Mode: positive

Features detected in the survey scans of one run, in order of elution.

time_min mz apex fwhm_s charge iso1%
2.34 505.450 3.0e3 3 - -
2.34 658.838 2.6e3 3 2 71
2.35 498.263 5.8e3 3 - -
2.35 298.039 5.0e3 10 - -
2.35 590.311 4.5e3 3 - -
2.35 590.558 2.6e3 2 - -
2.35 590.064 2.6e3 2 - -
2.36 708.358 3.1e3 2 2 43
2.36 274.968 2.7e3 3 - -
2.36 566.891 2.6e3 2 - -
2.37 640.082 2.8e3 2 - -
2.37 386.626 6.3e3 2 2 35
2.37 427.681 3.3e3 2 2 39
2.38 577.262 8.7e3 2 1 29
2.38 441.332 8.7e3 2 1 23
2.38 221.169 7.9e3 3 - -
2.38 257.979 5.5e3 3 - -
2.38 734.299 4.3e3 2 1 38
2.38 475.252 2.8e3 3 - -
2.38 216.083 2.3e3 6 - -
2.38 114.091 5.8e3 2 - -
2.38 475.505 3.8e3 3 - -
2.38 195.963 2.4e3 15 - -
2.39 236.070 4.5e3 4 - -
2.39 281.113 3.5e3 2 - -
2.39 633.334 2.7e3 3 3 86
2.39 475.755 2.7e3 2 - -
2.39 682.037 5.5e3 2 3 97
2.40 147.037 3.5e3 1 - -
2.40 218.151 8.1e3 72 - -
2.40 692.043 6.0e3 2 3 115
2.40 321.063 2.9e3 2 - -
2.41 590.301 3.9e3 2 2 39
2.41 346.221 3.8e3 2 - -
2.41 590.053 3.1e3 3 - -
2.42 261.143 7.4e3 2 - -
2.42 239.966 7.0e3 14 - -
2.42 118.122 6.2e3 14 - -
2.42 169.045 4.8e3 43 - -
2.42 257.975 6.0e3 10 - -
2.42 301.076 2.6e3 21 - -
2.43 378.630 5.2e3 3 2 43
2.43 718.301 4.1e3 2 1 39
2.43 300.204 3.1e3 2 - -
2.44 321.130 4.3e3 2 1 17
2.44 282.903 2.8e3 8 - -
2.44 364.843 2.5e3 2 3 67
2.44 265.196 2.4e3 3 - -
2.44 527.785 5.4e3 2 2 56
2.45 316.211 3.3e3 3 - -
2.45 255.010 2.9e3 37 - -
2.46 241.979 3.1e3 4 - -
2.46 274.965 3.0e3 10 - -
2.46 201.110 2.8e3 3 - -
2.47 126.989 5.2e3 33 - -
2.48 301.119 6.0e3 3 - -
2.49 302.926 3.1e3 114 - -
2.49 384.771 1.2e4 2 2 46
2.49 197.173 1.0e4 211 - -
2.49 168.565 2.4e3 150 - -
2.50 174.021 5.5e3 2 - -
2.50 147.035 3.4e3 15 - -
2.50 124.041 2.5e3 38 - -
2.50 169.976 2.5e3 8 - -
2.51 269.126 5.8e3 2 - -
2.51 56.966 2.9e3 113 - -
2.51 222.147 2.5e3 2 - -
2.51 268.656 2.5e3 2 - -
2.51 271.920 2.5e3 3 - -
2.52 273.955 1.1e4 48 - -
2.52 350.835 9.1e3 2 - -
2.52 151.035 9.1e3 84 1 13
2.52 231.908 8.2e3 60 - -
2.52 120.082 7.3e3 1 - -
2.52 100.112 6.4e3 1 - -
2.52 77.038 5.5e3 1 - -
2.52 361.871 3.5e3 3 - -
2.52 216.950 2.9e3 4 - -
2.52 132.903 2.7e3 55 - -
2.52 229.143 2.7e3 7 - -
2.52 585.373 1.2e4 2 1 28
2.52 293.190 4.3e3 1 2 39
2.52 241.976 3.0e3 5 - -
2.52 339.068 2.9e3 55 - -
2.53 429.200 5.6e3 2 - -
2.53 129.979 4.1e3 63 - -
2.53 457.110 2.9e3 3 - -
2.53 239.969 7.8e3 3 - -
2.53 556.484 2.9e3 2 - -
2.54 195.087 5.7e3 2 - -
2.55 239.966 7.4e3 2 - -
2.55 130.158 6.2e3 3 1 11
2.55 560.255 2.7e3 3 3 72
2.56 365.156 5.1e3 2 - -
2.56 139.018 1.0e4 108 - -
2.57 274.965 3.1e3 13 - -
2.58 239.969 7.5e3 3 - -
2.58 177.953 4.8e3 38 - -
2.58 236.999 4.2e3 19 - -
2.58 257.979 6.1e3 3 - -
2.58 298.043 4.8e3 27 - -
2.58 169.046 4.4e3 73 - -
2.58 358.196 2.9e3 3 - -
2.59 472.289 6.5e3 3 2 54
2.59 246.167 6.1e3 2 - -
2.59 176.554 5.1e3 194 - -
2.59 282.907 2.9e3 3 - -
2.59 246.170 8.0e3 3 - -
2.59 236.070 4.0e3 2 - -
2.60 301.075 2.4e3 7 - -
2.60 145.001 2.4e3 6 - -
2.60 660.774 1.1e4 3 - -
2.60 660.918 1.1e4 2 - -
2.60 660.629 8.7e3 2 - -
2.60 771.067 5.9e3 3 - -
2.60 578.429 4.3e3 3 - -
2.60 168.024 4.2e3 112 - -
2.60 770.399 3.4e3 2 1 70
2.61 710.078 1.8e4 2 - -
2.61 709.937 1.8e4 2 - -
2.61 709.795 1.4e4 2 - -
2.61 710.220 1.2e4 2 - -
2.61 828.090 1.2e4 2 - -
2.61 770.738 1.0e4 3 - -
2.61 827.922 8.8e3 2 3 128
2.61 828.420 8.5e3 2 - -
2.61 661.061 8.4e3 2 - -
2.61 710.364 7.3e3 2 - -
2.61 770.568 7.3e3 3 3 118
2.61 621.449 6.2e3 2 - -
2.61 709.650 4.9e3 3 1 42
2.61 621.571 4.7e3 3 - -
2.61 621.195 4.6e3 2 2 45
2.61 710.502 4.5e3 3 - -
2.61 578.305 4.4e3 3 2 43
2.61 661.205 4.2e3 3 - -
2.61 578.555 3.5e3 3 - -
2.61 993.703 3.5e3 2 - -
2.61 229.139 3.5e3 14 - -
2.61 827.753 3.2e3 2 - -
2.61 834.415 3.1e3 2 - -
2.61 660.485 2.9e3 2 1 50
2.61 679.069 2.8e3 3 - -
2.61 452.731 2.7e3 3 - -
2.61 924.672 2.7e3 2 - -
2.61 924.879 2.7e3 3 - -
2.61 679.210 2.6e3 3 - -
2.61 621.319 6.9e3 2 - -
2.61 448.188 6.5e3 2 3 66
2.61 207.148 6.2e3 2 - -
2.61 828.757 3.5e3 2 - -
2.61 993.502 3.3e3 2 - -
2.61 578.182 3.2e3 3 2 54
2.61 661.344 2.7e3 3 - -
2.61 171.098 2.6e3 7 - -
2.61 671.064 2.6e3 2 - -
2.61 715.360 2.6e3 2 - -
2.62 670.920 3.1e3 2 - -
2.62 520.703 4.2e3 3 - -
2.62 291.128 2.7e3 3 - -
2.62 650.124 2.7e3 3 2 113
2.62 745.414 2.5e3 2 - -
2.62 125.037 2.4e3 112 - -
2.63 520.505 7.2e3 2 - -
2.63 520.305 4.4e3 2 1 19
2.63 650.380 3.7e3 2 2 41
2.63 650.130 3.1e3 3 2 97
2.63 574.494 2.9e3 2 - -
2.63 574.295 2.6e3 3 - -
2.63 574.695 2.4e3 2 - -
2.63 118.065 6.5e3 2 - -
2.63 105.033 6.1e3 2 - -
2.63 277.049 4.3e3 2 - -
2.63 520.904 2.9e3 2 - -
2.63 347.969 2.7e3 2 - -
2.64 259.038 6.8e3 2 - -
2.64 733.840 3.0e3 2 - -
2.64 186.036 2.5e3 22 - -
2.65 236.073 3.8e3 4 - -
2.66 371.226 1.7e4 2 1 16
2.66 362.238 3.9e3 3 - -
2.66 177.137 3.6e3 5 - -
2.66 495.090 2.8e3 2 3 58
2.66 241.976 2.7e3 2 - -
2.67 593.906 6.9e3 2 - -
2.67 594.107 5.6e3 2 - -
2.67 593.707 4.4e3 2 - -
2.67 218.977 4.3e3 2 - -
2.67 409.184 4.2e3 2 - -
2.67 667.091 3.2e3 2 - -
2.68 699.354 8.1e3 2 2 45
2.68 699.103 5.6e3 2 2 111
2.68 173.929 3.1e3 78 - -
2.68 667.341 2.6e3 2 - -
2.68 257.975 5.4e3 6 - -
2.69 377.147 5.0e3 3 - -
2.69 336.195 3.9e3 2 1 30
2.69 256.954 2.9e3 33 - -
2.69 255.945 1.7e4 89 - -
2.69 215.125 1.3e4 4 - -
2.69 617.362 8.0e3 2 - -
2.69 239.966 8.0e3 18 - -
2.69 328.156 3.0e3 2 - -
2.70 441.182 7.3e3 2 - -
2.70 443.183 2.6e3 2 - -
2.70 147.091 1.5e4 4 1 11
2.70 766.161 3.9e3 3 1 75
2.70 787.368 3.9e3 2 - -
2.70 787.622 3.8e3 2 - -
2.70 319.167 2.4e3 3 - -
2.71 948.213 1.8e4 2 2 89
2.71 758.572 1.5e4 2 1 76
2.71 777.633 1.2e4 2 2 149
2.71 766.563 1.2e4 2 - -
2.71 948.959 1.0e4 3 - -
2.71 947.962 8.3e3 2 - -
2.71 766.359 7.7e3 2 1 17
2.71 766.959 5.8e3 2 - -
2.71 330.205 5.4e3 2 - -
2.71 957.946 4.8e3 2 - -
2.71 957.704 3.8e3 3 2 112
2.71 774.149 3.1e3 2 - -
2.71 207.124 2.8e3 2 - -
2.71 506.623 2.8e3 3 3 92
2.71 638.969 2.8e3 2 - -
2.71 793.382 2.7e3 3 - -
2.71 958.441 2.6e3 2 - -
2.71 630.098 2.5e3 2 - -
2.71 793.182 2.4e3 3 - -
2.71 766.762 7.9e3 2 - -
2.71 957.694 3.6e3 2 2 118
2.71 638.800 2.8e3 2 3 98
2.71 773.947 2.8e3 2 - -
2.71 493.788 2.5e3 2 2 58
2.71 958.455 2.5e3 3 - -
2.72 749.372 1.6e4 2 2 51
2.73 749.124 1.1e4 2 2 125
2.73 517.262 2.5e3 3 2 63
2.73 118.122 6.2e3 19 - -
2.73 236.073 3.8e3 11 - -
2.73 425.184 3.5e3 3 - -
2.73 491.933 2.6e3 2 - -
2.73 195.961 2.4e3 37 - -
2.74 478.237 1.4e4 2 2 58
2.74 398.220 8.4e3 2 - -
2.74 637.311 5.8e3 2 3 109
2.74 478.987 3.8e3 3 - -
2.74 154.004 3.0e3 110 - -
2.74 506.269 2.3e3 3 - -
2.75 478.486 1.5e4 2 - -
2.75 487.971 3.7e3 2 - -
2.75 487.725 3.1e3 2 2 60
2.75 415.252 1.2e4 2 1 18
2.75 463.161 8.5e3 2 1 22
2.75 538.785 5.7e3 2 2 44
2.75 257.975 5.6e3 6 - -
2.75 538.530 5.1e3 2 2 89
2.75 453.205 3.5e3 2 - -
2.75 431.229 2.4e3 2 - -
2.76 300.198 1.3e4 2 2 34
2.76 257.979 5.3e3 5 - -
2.76 343.540 3.4e3 2 3 57
2.76 360.236 5.5e3 2 1 22
2.76 263.138 4.4e3 2 - -
2.77 343.128 7.5e3 2 1 15
2.77 274.968 2.6e3 4 - -
2.78 301.077 2.6e3 9 - -
2.78 248.223 2.0e4 2 1 14
2.79 441.787 5.3e3 3 2 55
2.79 882.564 2.8e3 3 - -
2.79 294.862 2.5e3 2 - -
2.80 245.135 5.4e3 3 - -
2.80 446.238 3.1e3 2 - -
2.80 282.907 2.8e3 8 - -
2.80 590.033 2.7e3 2 - -
2.81 443.602 3.7e3 2 - -
2.82 393.130 2.4e3 2 - -
2.82 215.092 5.1e3 67 - -
2.83 112.978 1.1e4 116 - -
2.83 273.095 6.1e3 3 - -
2.84 459.279 5.6e3 2 - -
2.84 282.903 2.8e3 4 - -
2.84 497.232 2.4e3 2 - -
2.85 257.161 1.0e4 3 - -
2.85 86.096 3.4e3 3 - -
2.85 272.933 8.7e3 21 - -
2.86 257.979 5.1e3 6 - -
2.86 147.035 3.7e3 28 - -
2.86 434.193 6.1e3 3 2 26
2.86 538.530 2.5e3 2 - -
2.86 538.277 2.5e3 2 2 71
2.87 433.942 7.2e3 3 2 48
2.87 594.614 5.9e3 2 3 88
2.87 578.253 5.3e3 2 3 89
2.87 847.896 3.8e3 2 2 86
2.87 278.027 2.8e3 18 - -
2.88 184.002 1.4e4 115 - -
2.88 416.227 3.8e3 3 1 29
2.88 274.965 2.9e3 15 - -
2.89 520.803 2.5e3 3 2 87
2.89 218.974 4.3e3 50 - -
2.90 475.324 3.6e3 2 - -
2.90 681.383 2.8e3 2 2 76
2.90 681.373 2.4e3 3 2 89
2.91 525.288 1.7e4 2 1 21
2.91 503.305 3.1e3 2 - -
2.92 334.221 6.4e3 2 - -
2.92 167.549 5.2e3 79 - -
2.92 271.916 2.5e3 4 - -
2.93 304.211 6.8e3 2 - -
2.93 405.230 2.8e3 2 - -
2.94 229.139 2.5e3 10 - -
2.94 564.322 2.4e3 2 - -
2.94 515.954 4.9e3 2 3 85
2.94 236.073 3.1e3 5 - -
2.95 257.979 5.0e3 8 - -
2.95 400.241 2.5e3 3 3 72
2.95 272.936 8.5e3 5 - -
2.95 199.188 4.1e3 80 - -
2.96 592.369 1.1e4 4 1 31
2.96 126.990 4.5e3 37 - -
2.96 743.335 2.6e3 3 - -
2.97 743.680 2.9e3 2 - -
2.97 564.358 1.9e4 2 1 22
2.97 569.314 9.5e3 2 1 30
2.98 317.121 3.3e3 2 - -
2.98 239.966 8.2e3 10 - -
2.98 377.183 5.0e3 3 - -
2.99 236.999 4.4e3 11 - -
2.99 90.526 4.2e3 111 - -
2.99 256.954 3.4e3 67 - -
2.99 736.081 2.7e3 2 - -
2.99 271.164 2.6e3 3 - -
3.00 278.027 3.0e3 43 - -
3.00 219.150 6.0e3 2 - -
3.00 183.185 5.9e3 2 - -
3.00 241.130 5.0e3 2 - -
3.01 73.532 3.2e3 87 - -
3.01 783.357 5.4e3 2 - -
3.01 473.410 3.0e3 2 - -
3.01 236.070 3.0e3 2 - -
3.01 237.711 2.9e3 2 - -
3.02 198.942 1.8e4 1 - -
3.02 188.919 1.2e4 1 - -
3.02 194.153 1.1e4 116 - -
3.02 231.908 8.9e3 51 - -
3.02 101.950 8.5e3 3 - -
3.02 259.993 7.3e3 1 - -
3.02 280.096 6.8e3 2 - -
3.02 216.950 3.5e3 40 - -
3.02 204.888 2.8e3 64 - -
3.02 272.933 8.7e3 27 - -
3.02 236.073 3.5e3 16 - -
3.03 530.228 2.4e3 2 - -
3.03 608.385 1.1e4 2 1 22
3.03 535.555 1.0e4 3 3 82
3.03 613.338 5.6e3 2 1 35
3.03 522.909 3.1e3 3 3 113
3.03 652.026 2.8e3 3 3 124
3.05 177.953 4.3e3 52 - -
3.05 219.899 2.3e3 5 - -
3.06 185.023 5.2e3 3 - -
3.06 689.312 9.0e3 3 - -
3.06 861.385 6.9e3 2 2 54
3.06 861.135 5.8e3 2 2 100
3.06 689.708 5.4e3 2 - -
3.06 688.910 4.8e3 2 1 69
3.07 689.109 1.0e4 2 1 17
3.07 689.512 8.4e3 2 - -
3.07 374.305 3.0e3 2 - -
3.07 551.895 2.6e3 2 - -
3.08 167.551 4.8e3 4 - -
3.08 156.041 7.6e3 196 - -
3.08 236.999 4.7e3 5 - -
3.09 556.989 4.7e3 2 3 89
3.09 652.409 5.4e3 2 - -
3.09 657.364 3.5e3 2 - -
3.10 674.904 1.5e4 2 1 15
3.10 675.105 1.5e4 2 - -
3.10 843.627 1.1e4 2 2 54
3.10 843.373 1.1e4 2 2 79
3.10 675.305 1.0e4 3 - -
3.10 675.504 7.3e3 2 - -
3.10 698.107 7.2e3 2 - -
3.10 698.307 6.5e3 2 - -
3.10 165.046 6.5e3 122 - -
3.10 697.909 6.4e3 2 1 28
3.10 872.387 5.0e3 3 2 65
3.10 843.121 4.8e3 3 - -
3.10 698.511 4.3e3 3 - -
3.10 697.707 3.8e3 2 - -
3.10 326.064 3.1e3 2 - -
3.10 411.170 1.7e4 2 1 19
3.10 674.701 6.8e3 2 1 65
3.10 872.134 5.0e3 2 2 119
3.10 433.152 2.4e3 2 - -
3.11 726.338 1.6e4 2 2 80
3.11 243.206 1.5e4 3 - -
3.11 497.211 6.2e3 2 3 71
3.12 239.966 7.4e3 16 - -
